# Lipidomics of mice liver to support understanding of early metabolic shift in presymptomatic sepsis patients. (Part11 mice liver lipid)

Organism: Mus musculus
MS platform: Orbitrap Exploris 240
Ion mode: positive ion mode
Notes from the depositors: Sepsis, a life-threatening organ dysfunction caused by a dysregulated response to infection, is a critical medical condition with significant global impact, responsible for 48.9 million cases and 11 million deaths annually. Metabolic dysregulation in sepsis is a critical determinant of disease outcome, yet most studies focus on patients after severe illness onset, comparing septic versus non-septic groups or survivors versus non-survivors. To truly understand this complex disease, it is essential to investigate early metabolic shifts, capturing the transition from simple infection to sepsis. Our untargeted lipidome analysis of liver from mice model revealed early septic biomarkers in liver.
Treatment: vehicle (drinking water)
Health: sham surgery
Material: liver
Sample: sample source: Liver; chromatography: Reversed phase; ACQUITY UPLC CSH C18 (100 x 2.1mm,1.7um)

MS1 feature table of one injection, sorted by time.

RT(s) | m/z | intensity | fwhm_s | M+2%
927 | 816.708 | 1.4e6 | 6 | 28
927 | 790.692 | 8.0e5 | 8 | -
927 | 858.755 | 4.5e5 | 5 | 18
927 | 832.739 | 2.3e5 | 7 | -
928 | 1484.449 | 1.9e6 | 3 | -
928 | 821.663 | 8.4e5 | 7 | 17
928 | 872.770 | 7.4e5 | 6 | 18
928 | 837.638 | 6.0e5 | 5 | 34
928 | 795.647 | 4.7e5 | 7 | 17
928 | 844.736 | 4.4e5 | 12 | -
928 | 846.753 | 4.3e5 | 7 | -
928 | 934.786 | 3.3e5 | 9 | 26
928 | 811.622 | 3.1e5 | 7 | -
928 | 1495.038 | 1.9e5 | 6 | -
928 | 623.002 | 1.8e5 | 3 | -
931 | 840.707 | 4.8e5 | 5 | -
931 | 845.663 | 3.1e5 | 6 | -
931 | 975.821 | 1.3e6 | 5 | -
931 | 842.723 | 1.2e6 | 10 | -
931 | 960.801 | 1.0e6 | 10 | -
931 | 1230.421 | 3.1e5 | 4 | -
932 | 973.726 | 1.8e6 | 5 | 24
932 | 989.699 | 1.7e6 | 5 | 33
932 | 1024.832 | 1.0e6 | 4 | 30
932 | 847.678 | 7.8e5 | 9 | -
932 | 996.800 | 7.4e5 | 5 | -
932 | 994.787 | 6.2e5 | 4 | -
932 | 1010.817 | 5.9e5 | 5 | 25
932 | 863.652 | 5.3e5 | 8 | 22
932 | 899.788 | 3.4e5 | 8 | -
932 | 999.741 | 3.2e5 | 4 | -
932 | 1015.714 | 2.9e5 | 4 | 40
932 | 1050.848 | 2.0e5 | 3 | -
934 | 949.802 | 4.0e5 | 6 | -
934 | 884.769 | 2.6e5 | 11 | -
935 | 889.668 | 1.7e6 | 5 | 24
935 | 892.739 | 1.6e6 | 6 | -
935 | 915.264 | 1.5e6 | 3 | -
935 | 897.695 | 8.8e5 | 5 | -
935 | 910.786 | 8.5e5 | 5 | -
935 | 913.668 | 7.7e5 | 6 | -
935 | 919.262 | 4.0e5 | 3 | -
935 | 481.413 | 2.2e5 | 4 | -
935 | 924.800 | 1.7e6 | 7 | 22
936 | 961.806 | 7.2e5 | 10 | -
937 | 898.784 | 6.3e5 | 15 | -
937 | 936.801 | 1.8e6 | 5 | -
937 | 1070.347 | 2.1e5 | 3 | -
938 | 830.723 | 3.7e5 | 4 | -
938 | 935.786 | 3.7e5 | 7 | -
939 | 1471.036 | 5.9e5 | 5 | 45
939 | 1202.334 | 3.5e5 | 3 | 98
939 | 985.797 | 3.1e5 | 5 | -
939 | 1014.847 | 2.6e5 | 3 | -
939 | 886.784 | 2.1e5 | 3 | -
939 | 1445.021 | 2.0e5 | 4 | -
939 | 774.565 | 1.8e5 | 9 | -
939 | 1028.861 | 1.8e5 | 5 | -
939 | 1475.994 | 2.1e5 | 5 | -
941 | 880.716 | 4.4e5 | 4 | -
941 | 973.726 | 1.3e6 | 4 | -
941 | 989.699 | 1.2e6 | 4 | 51
941 | 994.786 | 1.1e6 | 5 | -
941 | 996.798 | 8.6e5 | 4 | -
941 | 1024.833 | 7.8e5 | 4 | -
941 | 1015.715 | 6.4e5 | 4 | 34
941 | 1010.816 | 5.3e5 | 4 | -
941 | 1050.849 | 3.3e5 | 4 | 41
941 | 1036.832 | 2.4e5 | 4 | -
941 | 885.674 | 2.0e5 | 3 | -
941 | 1022.815 | 2.0e5 | 3 | -
942 | 999.741 | 5.6e5 | 4 | -
942 | 740.676 | 3.1e5 | 10 | -
942 | 796.739 | 2.0e5 | 11 | -
942 | 856.739 | 1.9e5 | 9 | -
943 | 766.692 | 2.4e5 | 5 | -
943 | 952.274 | 1.4e6 | 3 | -
943 | 1304.440 | 2.3e5 | 3 | -
944 | 1305.440 | 3.1e5 | 4 | 74
945 | 883.757 | 1.7e5 | 7 | -
945 | 792.707 | 1.2e6 | 5 | 17
945 | 797.663 | 7.2e5 | 4 | 13
945 | 906.754 | 4.3e5 | 4 | -
945 | 911.711 | 2.3e5 | 4 | -
945 | 927.683 | 1.9e5 | 4 | -
946 | 968.717 | 7.7e5 | 5 | -
946 | 848.769 | 7.4e5 | 5 | 17
946 | 860.770 | 4.8e5 | 5 | -
946 | 813.637 | 3.3e5 | 5 | -
946 | 834.754 | 2.9e5 | 5 | -
946 | 932.769 | 2.9e5 | 5 | -
946 | 781.582 | 1.8e5 | 8 | -
947 | 874.784 | 1.3e6 | 8 | 19
947 | 1002.846 | 1.2e6 | 6 | -
947 | 823.678 | 1.0e6 | 5 | 17
947 | 839.656 | 5.6e5 | 4 | 19
947 | 934.783 | 2.0e5 | 5 | -
947 | 790.585 | 2.0e5 | 17 | -
948 | 997.804 | 3.4e5 | 5 | -
948 | 643.150 | 1.9e5 | 6 | -
